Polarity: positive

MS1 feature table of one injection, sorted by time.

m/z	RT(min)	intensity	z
484.388	13.81	2.0e1	-
149.939	13.81	1.6e1	-
407.341	13.81	7.1e0	-
106.906	13.81	7.1e0	-
114.954	13.81	6.9e0	-
201.979	13.81	6.1e0	-
133.937	13.81	6.1e0	-
354.289	13.81	5.1e0	-
100.960	13.83	2.4e1	-
747.557	13.83	1.5e1	-
100.455	13.83	1.2e1	-
553.420	13.83	1.1e1	-
112.966	13.83	7.2e0	-
133.974	13.84	1.5e1	-
179.074	13.84	7.1e0	-
102.965	13.84	7.1e0	-
287.843	13.84	5.1e0	-
142.992	13.86	2.8e1	-
149.934	13.86	1.8e1	-
184.928	13.86	1.6e1	-
642.522	13.86	8.1e0	-
509.403	13.88	1.1e1	-
109.516	13.88	8.1e0	-
102.092	13.89	1.2e1	-
377.326	13.89	9.1e0	-
542.434	13.91	8.1e0	-
153.962	13.91	5.1e0	-
600.488	13.91	5.1e0	-
280.267	13.93	2.8e1	-
147.941	13.93	2.4e1	-
291.892	13.93	2.2e1	-
108.516	13.93	1.3e1	-
185.926	13.93	1.1e1	-
305.258	13.93	6.1e0	-
557.459	13.93	5.1e0	-
454.382	13.94	1.2e1	-
790.586	13.96	2.1e1	-
144.985	13.96	2.1e1	-
465.380	13.96	1.1e1	-
439.395	13.96	1.0e1	-
106.912	13.96	6.1e0	-
146.987	13.96	5.1e0	-
421.356	13.98	1.5e1	-
186.932	13.98	8.1e0	-
302.889	13.98	8.1e0	-
126.967	13.98	4.1e0	-
730.591	13.98	4.1e0	-
746.566	14.00	2.7e1	-
291.898	14.00	1.0e1	-
512.408	14.00	9.1e0	-
185.994	14.00	8.7e0	-
244.888	14.00	8.1e0	-
459.810	14.00	6.1e0	-
396.341	14.01	1.6e1	-
114.020	14.01	1.0e1	-
100.345	14.01	8.7e0	-
513.417	14.01	7.1e0	-
133.978	14.01	7.1e0	-
527.441	14.03	2.4e1	-
529.405	14.03	8.1e0	-
280.267	14.05	3.0e1	-
189.926	14.05	1.3e1	-
408.365	14.05	8.1e0	-
102.509	14.06	1.7e1	-
487.371	14.06	1.3e1	-
498.412	14.06	1.0e1	-
313.912	14.06	8.1e0	-
276.060	14.06	4.1e0	-
661.231	14.08	2.9e1	-
100.962	14.08	2.1e1	-
103.962	14.08	1.6e1	-
352.316	14.08	7.1e0	-
679.453	14.08	4.1e0	-
438.387	14.10	2.7e1	-
283.273	14.10	1.8e1	-
678.260	14.10	8.3e0	-
188.981	14.10	7.1e0	-
704.541	14.10	7.1e0	-
615.491	14.11	1.9e1	-
108.909	14.11	7.1e0	-
291.893	14.13	1.2e1	-
137.967	14.13	1.2e1	-
619.447	14.13	8.1e0	-
106.907	14.13	7.1e0	-
149.937	14.15	2.2e1	-
142.995	14.15	1.8e1	-
137.972	14.15	6.1e0	-
117.963	14.17	2.3e1	-
103.962	14.17	1.6e1	-
354.937	14.17	4.1e0	-
484.393	14.18	2.9e1	-
512.417	14.18	1.2e1	-
149.026	14.18	1.1e1	-
141.978	14.20	3.1e1	-
572.450	14.20	1.6e1	-
774.590	14.20	4.1e0	-
245.884	14.22	1.6e1	-
113.965	14.22	1.5e1	-
542.423	14.22	1.0e1	-
172.991	14.22	7.1e0	-
105.961	14.22	3.0e0	-
243.888	14.23	2.9e1	-
454.378	14.23	1.2e1	-
124.964	14.23	1.0e1	-
527.431	14.25	2.0e1	-
135.927	14.25	1.0e1	-
102.509	14.27	1.9e1	-
112.089	14.27	7.1e0	-
156.991	14.28	1.7e1	-
377.328	14.28	1.4e1	-
183.967	14.28	1.3e1	-
529.440	14.28	8.1e0	-
394.356	14.30	1.0e1	-
557.451	14.30	5.1e0	-
223.991	14.32	1.6e1	-
672.511	14.32	1.0e1	-
244.889	14.32	6.1e0	-
108.905	14.34	8.1e0	-
146.986	14.34	8.1e0	-
147.939	14.35	2.1e1	-
438.385	14.35	2.1e1	-
102.130	14.35	1.7e1	-
616.483	14.35	1.2e1	-
161.972	14.35	1.0e1	-
513.433	14.35	5.1e0	-
338.344	14.37	1.3e1	-
716.188	14.37	4.1e0	-
361.237	14.39	1.2e1	-
441.373	14.39	8.1e0	-
468.399	14.42	1.3e1	-
146.957	14.42	5.1e0	-
102.012	14.44	7.1e0	-
702.547	14.47	2.0e1	-
363.306	14.47	7.1e0	-
295.890	14.47	5.1e0	-
144.986	14.51	2.6e1	-
391.289	14.52	1.2e1	-
171.150	14.54	9.1e0	-
584.472	14.54	6.1e0	-
379.310	14.56	1.3e1	-
181.932	14.56	1.0e1	-
250.871	14.56	7.1e0	-
441.363	14.56	6.1e0	-
128.032	14.56	6.0e0	-
659.536	14.57	1.4e1	-
223.992	14.57	1.2e1	-
137.968	14.57	8.1e0	-
352.315	14.57	6.1e0	-
110.018	14.57	4.1e0	-
440.371	14.59	2.3e1	-
101.967	14.59	2.1e1	-
696.352	14.59	1.7e1	-
108.907	14.59	5.1e0	-
702.538	14.61	1.8e1	-
113.965	14.61	1.2e1	-
615.471	14.61	1.0e1	-
105.957	14.62	6.1e0	-
114.018	14.68	1.0e1	-
112.521	14.69	1.7e1	-
252.865	14.69	8.1e0	-
105.957	14.69	6.1e0	-
452.388	14.71	8.1e0	-
195.124	14.71	7.2e0	-
528.419	14.73	2.5e1	-
141.985	14.73	2.1e1	-
453.792	14.73	1.9e1	-
117.961	14.73	1.6e1	-
377.336	14.73	1.3e1	-
482.826	14.73	1.0e1	-
304.264	14.73	6.1e0	-
396.335	14.74	2.0e1	-
391.285	14.74	1.3e1	-
245.877	14.78	2.2e1	-
384.206	14.78	2.0e1	-
424.372	14.78	1.5e1	-
571.464	14.78	1.2e1	-
283.547	14.78	1.0e1	-
616.474	14.78	8.1e0	-
730.574	14.78	7.2e0	-
352.310	14.78	6.1e0	-
658.518	14.79	2.3e1	-
438.382	14.79	1.7e1	-
146.982	14.79	1.2e1	-
702.533	14.81	2.1e1	-
454.381	14.81	1.9e1	-
102.128	14.81	1.8e1	-
498.405	14.81	1.3e1	-
149.027	14.83	1.6e1	-
187.929	14.83	1.1e1	-
181.930	14.83	8.0e0	-
468.396	14.85	1.8e1	-
186.982	14.86	1.6e1	-
584.466	14.88	6.1e0	-
571.472	14.90	1.4e1	-
746.564	14.90	1.4e1	-
572.446	14.90	1.3e1	-
600.465	14.90	1.0e1	-
183.969	14.90	8.3e0	-
396.329	14.91	2.2e1	-
424.358	14.93	1.3e1	-
